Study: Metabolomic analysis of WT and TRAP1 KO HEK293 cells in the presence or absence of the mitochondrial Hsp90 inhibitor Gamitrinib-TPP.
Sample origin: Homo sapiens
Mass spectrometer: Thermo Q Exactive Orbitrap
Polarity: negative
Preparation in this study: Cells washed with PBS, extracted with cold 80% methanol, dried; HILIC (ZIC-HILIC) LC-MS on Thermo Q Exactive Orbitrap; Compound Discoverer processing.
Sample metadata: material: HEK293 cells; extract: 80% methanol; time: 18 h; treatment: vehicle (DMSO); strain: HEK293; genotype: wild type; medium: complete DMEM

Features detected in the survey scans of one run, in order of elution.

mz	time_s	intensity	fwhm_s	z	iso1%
173.025	138	3.0e4	9	-	-
277.166	140	6.4e4	12	-	-
141.012	140	4.7e4	30	-	-
155.010	140	3.2e4	26	-	-
195.139	141	4.1e4	10	-	-
197.155	141	3.8e4	12	-	-
130.041	141	2.7e4	28	-	-
229.145	142	1.4e5	12	-	-
91.030	142	1.0e5	12	-	-
271.228	142	8.5e4	16	-	-
193.091	142	6.2e4	9	-	-
199.077	142	5.1e4	13	-	-
256.192	142	3.6e4	13	-	-
339.145	142	3.1e4	12	-	-
185.155	143	1.5e5	13	-	-
244.138	143	4.6e4	9	-	-
127.999	143	2.6e4	27	-	-
367.065	146	9.9e4	12	1	24
517.286	146	2.7e4	8	-	-
255.010	149	4.1e4	9	-	-
473.261	149	2.7e4	8	-	-
141.011	150	4.6e4	9	-	-
169.124	151	3.8e4	16	-	-
91.030	153	1.0e5	24	-	-
160.936	153	5.0e4	58	-	-
349.187	154	2.9e4	11	-	-
249.033	154	2.8e4	8	-	-
116.929	158	9.2e4	113	-	-
194.906	158	7.7e4	57	-	-
144.046	158	3.6e4	13	-	-
270.117	159	4.7e4	12	-	-
305.161	159	4.1e4	9	-	-
401.302	162	3.0e4	13	-	-
155.108	163	5.6e4	15	-	-
141.013	163	4.8e4	12	-	-
128.032	163	2.6e4	58	-	-
201.113	165	4.8e4	12	-	-
149.061	165	3.2e4	23	-	-
187.007	166	3.0e5	9	1	12
297.135	166	7.9e4	15	-	-
141.023	166	4.6e4	23	-	-
277.018	166	2.9e4	12	-	-
357.156	167	5.7e4	15	-	-
177.092	167	3.1e4	28	-	-
155.010	167	2.9e4	7	-	-
248.080	169	6.4e4	20	-	-
202.091	170	3.3e4	8	-	-
498.290	173	5.1e4	17	1	38
127.999	173	2.9e4	21	-	-
220.938	173	2.5e4	178	-	-
155.010	174	2.7e4	12	-	-
221.119	175	1.8e5	11	1	14
239.033	175	1.6e5	9	-	-
214.989	175	4.0e4	8	-	-
225.017	175	3.3e4	8	-	-
107.036	175	2.8e4	37	-	-
141.012	177	4.7e4	13	-	-
141.023	177	4.4e4	37	-	-
351.034	179	4.7e4	11	-	-
187.098	181	2.8e4	49	-	-
135.045	182	1.0e5	11	-	-
247.119	182	4.3e4	9	-	-
149.060	182	2.6e4	12	-	-
129.092	183	3.8e5	9	1	7
242.177	185	2.7e5	7	-	-
201.150	185	3.7e4	5	-	-
130.041	185	2.9e4	27	-	-
150.042	185	2.6e4	209	-	-
241.073	186	2.4e5	9	1	14
171.103	186	1.6e5	11	-	-
188.039	186	1.3e5	7	-	-
91.030	186	9.8e4	44	-	-
235.120	186	4.7e4	8	-	-
173.118	186	3.3e4	43	-	-
162.042	186	3.1e4	72	-	-
183.066	187	5.2e4	8	-	-
207.012	187	5.1e4	5	-	-
213.964	187	3.6e4	16	-	-
448.307	189	5.5e4	8	-	-
228.161	189	2.8e4	8	-	-
215.093	189	2.6e4	186	-	-
194.989	190	3.9e5	18	-	-
172.991	190	2.5e5	16	1	7
248.961	190	2.3e5	11	-	-
226.979	190	2.1e5	12	-	-
170.944	190	8.5e4	14	-	-
152.978	190	5.6e4	14	-	-
233.041	190	5.5e4	30	-	-
103.977	190	3.8e4	14	-	-
197.963	191	3.5e5	14	-	-
101.981	191	6.2e4	26	-	-
252.981	191	6.1e4	18	-	-
182.046	191	4.5e4	29	-	-
219.010	193	3.2e4	22	-	-
155.010	193	3.0e4	25	-	-
345.016	193	2.8e4	110	-	-
129.020	194	1.2e5	13	-	-
113.017	194	8.4e4	11	-	-
112.994	194	3.9e4	11	-	-
112.989	195	1.7e5	17	-	-
163.040	195	9.2e4	32	-	-
141.011	195	5.7e4	44	-	-
112.992	195	5.7e4	17	-	-
180.973	195	2.9e4	18	-	-
165.979	197	3.7e4	16	-	-
357.108	197	3.5e4	28	-	-
132.020	198	2.8e4	5	-	-
112.955	199	6.8e4	20	-	-
113.018	199	5.8e4	17	-	-
141.023	199	4.8e4	17	-	-
129.060	199	4.2e4	38	-	-
147.031	199	3.9e4	16	-	-
130.041	199	3.1e4	15	-	-
293.062	199	2.8e4	36	-	-
356.104	201	2.4e5	32	-	-
296.083	201	6.8e4	29	-	-
149.061	201	5.3e4	49	-	-
150.020	201	2.6e4	300	-	-
188.940	202	2.8e4	132	-	-
211.059	203	1.8e5	40	-	-
332.059	203	5.8e4	31	-	-
131.060	203	5.7e4	36	-	-
165.056	203	3.0e4	37	-	-
286.917	203	2.8e4	287	-	-
129.051	204	6.7e4	34	-	-
187.015	204	4.5e4	32	-	-
141.030	206	1.6e5	213	-	-
129.052	208	5.0e4	13	-	-
214.033	215	2.5e4	25	-	-
141.023	216	4.2e4	20	-	-
155.010	224	3.1e4	44	-	-
121.944	224	2.8e4	192	-	-
127.999	226	2.8e4	37	-	-
317.099	227	5.8e4	29	-	-
293.055	227	3.6e4	27	-	-
128.041	227	3.0e4	103	-	-
141.023	228	4.7e4	28	-	-
159.066	233	9.3e4	27	-	-
141.011	234	4.9e4	33	-	-
141.012	235	4.8e4	11	-	-
130.041	235	2.9e4	17	-	-
165.078	237	1.5e5	24	1	8
125.036	238	2.4e5	29	1	7
149.061	239	3.6e4	15	-	-
130.041	239	2.6e4	20	-	-
141.023	245	4.6e4	55	-	-
236.093	246	3.0e4	33	-	-
160.027	247	2.6e4	96	-	-
135.045	253	1.5e5	295	-	-
202.109	253	6.8e4	32	-	-
150.056	254	1.0e5	8	-	-
155.010	255	3.0e4	29	-	-
411.008	257	3.6e4	26	-	-
136.015	258	1.5e5	200	-	-
91.030	258	1.0e5	47	-	-
133.052	258	5.8e4	99	-	-
136.052	258	4.7e4	182	-	-
107.036	258	2.6e4	69	-	-
147.012	259	3.8e4	25	-	-
104.026	259	2.9e4	224	-	-
144.020	259	2.8e4	16	-	-
133.041	259	2.8e4	72	-	-
166.026	259	2.7e4	289	-	-
130.041	259	2.6e4	26	-	-
355.045	260	1.3e5	24	-	-
435.052	260	7.5e4	25	1	25
124.015	260	3.2e4	322	-	-
391.006	260	3.2e4	25	-	-
375.031	262	9.7e4	25	1	27
250.070	262	3.4e4	20	-	-
165.056	262	3.1e4	29	-	-
457.035	263	6.6e4	24	1	24
150.056	264	1.4e5	14	-	-
204.043	264	1.3e5	21	-	-
206.041	266	4.6e4	18	-	-
371.060	267	9.4e4	32	1	29
174.965	267	4.1e4	114	-	-
141.013	268	4.5e4	21	-	-
116.044	272	1.3e5	27	-	-
166.051	272	1.3e5	27	-	-
155.010	272	2.7e4	24	-	-
91.030	274	9.5e4	16	-	-
172.999	274	2.8e4	21	-	-
132.020	274	2.7e4	91	-	-
197.043	275	8.2e4	23	-	-
138.056	276	4.0e4	47	-	-
141.012	279	4.6e4	51	-	-
142.975	279	4.2e4	364	-	-
119.947	284	1.3e5	212	-	-
172.098	284	4.2e4	36	-	-
242.176	284	3.2e4	142	-	-
141.023	287	4.7e4	43	-	-
130.041	287	2.8e4	8	-	-
170.833	290	4.2e4	140	-	-
168.836	290	2.9e4	134	-	-
146.966	291	3.8e5	195	-	-
162.077	295	2.7e4	22	-	-
192.067	296	9.8e4	22	-	-
91.030	298	9.1e4	19	-	-
130.041	299	3.2e4	8	-	-
158.082	303	8.2e4	35	-	-
128.018	305	8.9e4	26	-	-
220.065	306	2.7e4	18	-	-
141.023	307	4.7e4	36	-	-
105.017	309	1.5e5	183	-	-
169.992	311	1.1e5	18	-	-
126.002	311	7.5e4	18	-	-
164.984	311	2.7e4	130	-	-
141.012	313	5.3e4	16	-	-
241.120	315	4.1e4	19	-	-
155.010	319	2.6e4	35	-	-
188.093	321	4.7e4	21	-	-
248.013	322	3.2e4	19	-	-
275.032	323	4.8e4	17	-	-
272.058	325	6.5e4	17	-	-
178.051	327	2.8e5	17	-	-
232.966	329	2.6e4	196	-	-
249.063	329	2.5e4	20	-	-
186.150	335	3.4e4	17	-	-
290.161	335	3.1e4	17	-	-
188.036	335	2.9e4	17	-	-
158.119	338	3.3e4	17	-	-
141.012	342	5.4e4	12	-	-
91.030	343	7.8e4	103	-	-
159.031	345	3.0e4	17	-	-
141.023	346	5.1e4	29	-	-
119.032	350	2.6e4	124	-	-
202.051	350	2.5e4	20	-	-
257.078	353	6.5e4	15	-	-
176.039	353	4.9e4	17	-	-
203.002	353	4.2e4	17	-	-
146.028	354	5.3e4	16	-	-
162.960	354	2.7e4	112	-	-
141.022	355	5.6e4	54	-	-
352.947	360	2.8e4	97	-	-
133.992	364	1.0e5	19	-	-
147.066	364	5.2e4	20	-	-
206.049	368	7.8e4	16	1	17
265.094	368	4.9e4	17	-	-
148.062	370	5.9e4	20	-	-
155.010	372	2.6e4	24	-	-
137.036	374	2.5e5	25	1	8
243.062	374	5.9e4	18	-	-
195.088	379	5.6e4	17	-	-
400.999	379	2.9e4	81	-	-
141.011	381	6.8e4	53	-	-
358.149	381	4.2e4	17	-	-
216.124	381	4.0e4	15	-	-
276.145	382	6.3e4	14	-	-
202.109	382	4.1e4	17	-	-
308.074	382	3.4e4	17	-	-
245.078	383	3.5e5	15	-	-
305.099	383	1.2e5	15	1	14
281.055	383	8.6e4	15	-	-
158.119	383	6.9e4	14	-	-
155.033	383	6.6e4	14	-	-
232.156	383	3.6e4	13	-	-
283.052	383	3.3e4	17	-	-
151.061	384	6.6e4	22	-	-
172.134	384	5.4e4	14	-	-
242.013	384	2.7e4	14	-	-
142.996	386	6.7e4	98	-	-
144.103	387	4.0e4	20	-	-
246.081	387	3.3e4	15	-	-
155.010	387	2.5e4	30	-	-
368.977	394	3.6e4	85	-	-
340.924	395	2.8e4	343	-	-
202.030	395	2.6e4	17	-	-
246.981	396	1.8e5	202	-	-
286.974	399	7.6e4	128	-	-
302.948	399	3.4e4	109	-	-
360.990	399	2.6e4	79	-	-
204.067	400	4.2e4	16	-	-
403.000	400	2.7e4	53	-	-
162.023	406	2.9e5	16	-	-
336.899	406	3.3e4	114	-	-
114.056	407	2.4e5	21	1	6
236.992	407	9.5e4	153	1	14
91.030	407	6.5e4	63	-	-
277.011	407	4.9e4	17	-	-
214.016	407	4.3e4	15	-	-
410.988	407	4.2e4	81	-	-
447.035	407	4.1e4	58	-	-
224.024	407	2.9e4	95	-	-
179.035	408	1.8e5	21	1	12
274.037	408	1.1e5	16	1	10
365.032	408	8.2e4	42	-	-
141.012	408	6.9e4	80	-	-
209.005	408	4.6e4	223	-	-
296.019	408	2.9e4	15	-	-
226.084	408	2.6e4	15	-	-
381.009	410	6.2e4	59	-	-
463.012	410	3.9e4	55	-	-
320.997	410	3.1e4	67	-	-
143.992	412	2.0e5	154	-	-
427.019	412	2.7e4	74	-	-
232.925	414	1.2e5	5	-	-
314.928	414	2.9e4	113	-	-
147.045	419	3.3e5	6	-	-
110.976	419	1.8e5	18	-	-
141.030	419	1.3e5	17	-	-
410.081	420	8.8e4	18	-	-
248.054	420	7.1e4	18	-	-
552.093	420	2.7e4	15	-	-
169.012	421	4.5e4	17	-	-
470.090	421	4.4e4	14	-	-
187.109	421	3.8e4	11	-	-
486.067	421	3.6e4	16	-	-
304.034	421	2.8e4	13	-	-
328.078	423	2.8e5	16	-	-
222.030	423	2.2e5	18	1	9
204.064	423	1.7e5	18	1	11
262.049	423	9.4e4	15	-	-
368.070	423	7.0e4	16	-	-
322.061	423	6.1e4	14	-	-
344.052	423	5.4e4	14	-	-
434.042	423	3.6e4	18	-	-
192.067	423	2.7e4	13	-	-
147.045	424	4.5e5	10	1	11
351.133	424	3.6e5	13	1	20
249.049	424	2.4e5	18	1	9
260.060	424	1.8e5	14	-	-
164.065	424	1.8e5	15	-	-
164.066	424	1.8e5	11	-	-
306.084	424	9.4e4	14	-	-
232.059	424	8.3e4	16	-	-
352.039	424	7.7e4	15	-	-
433.136	424	6.7e4	11	1	32
164.060	424	4.2e4	8	-	-
492.084	424	4.2e4	16	-	-
493.144	424	3.0e4	10	-	-
169.051	424	2.6e4	154	-	-
286.067	425	9.4e4	15	-	-
388.087	425	7.6e4	15	-	-
164.081	425	7.3e4	10	-	-
164.017	425	5.3e4	14	-	-
338.037	425	3.5e4	15	-	-
515.139	425	3.2e4	11	-	-
368.013	425	3.1e4	11	-	-
314.062	425	2.9e4	13	-	-
141.031	426	1.5e5	16	-	-
165.069	426	9.7e4	15	-	-
319.073	426	5.8e4	11	-	-
164.128	426	5.1e4	11	-	-
404.064	426	5.0e4	18	-	-
329.082	426	4.5e4	16	-	-
450.074	426	3.0e4	14	-	-
133.015	426	2.5e4	142	-	-
155.035	428	2.9e4	108	-	-
216.990	429	3.2e4	14	-	-
164.083	429	3.0e4	14	-	-
160.061	430	5.0e4	19	-	-
214.016	431	1.2e5	14	-	-
399.151	431	3.0e4	5	-	-
189.971	431	2.7e4	11	-	-
317.148	433	1.5e5	11	-	-
231.045	433	2.7e4	7	-	-
285.089	434	4.3e4	9	-	-
130.099	434	3.1e4	12	-	-
187.061	434	2.6e4	33	-	-
96.988	434	2.6e4	243	-	-
130.077	435	3.8e4	14	-	-
139.007	435	3.0e4	15	-	-
119.040	435	3.0e4	157	-	-
161.046	435	2.7e4	63	-	-
127.999	435	2.6e4	14	-	-
365.167	436	4.5e4	10	-	-
176.039	436	3.3e4	31	-	-
283.164	438	3.0e5	11	1	16
133.051	438	9.9e4	14	-	-
288.077	438	9.5e4	16	-	-
158.082	438	9.0e4	40	-	-
252.083	438	7.7e4	15	-	-
141.011	438	7.3e4	27	-	-
219.087	438	4.0e4	16	-	-
318.055	438	4.0e4	16	-	-
102.031	438	2.9e4	172	-	-
280.078	438	2.7e4	11	-	-
226.075	439	2.6e5	15	-	-
213.094	439	1.4e5	15	-	-
228.065	439	1.0e5	16	-	-
158.119	439	6.6e4	12	-	-
148.040	439	2.7e4	19	-	-
160.007	439	2.5e4	9	-	-
130.127	440	9.2e4	12	-	-
249.055	440	5.3e4	12	-	-
130.097	440	4.2e4	14	-	-
310.067	440	3.8e4	11	-	-
295.097	440	3.0e4	15	-	-
119.039	440	2.7e4	144	-	-
400.058	440	2.6e4	11	-	-
437.214	441	1.4e5	10	-	-
184.098	441	6.5e4	16	-	-
371.180	441	5.3e4	10	-	-
316.080	441	4.2e4	14	-	-
202.030	441	3.5e4	48	-	-
202.109	441	3.4e4	14	-	-
262.130	441	3.0e4	11	-	-
254.080	443	3.3e5	11	1	9
303.081	443	3.1e4	12	-	-
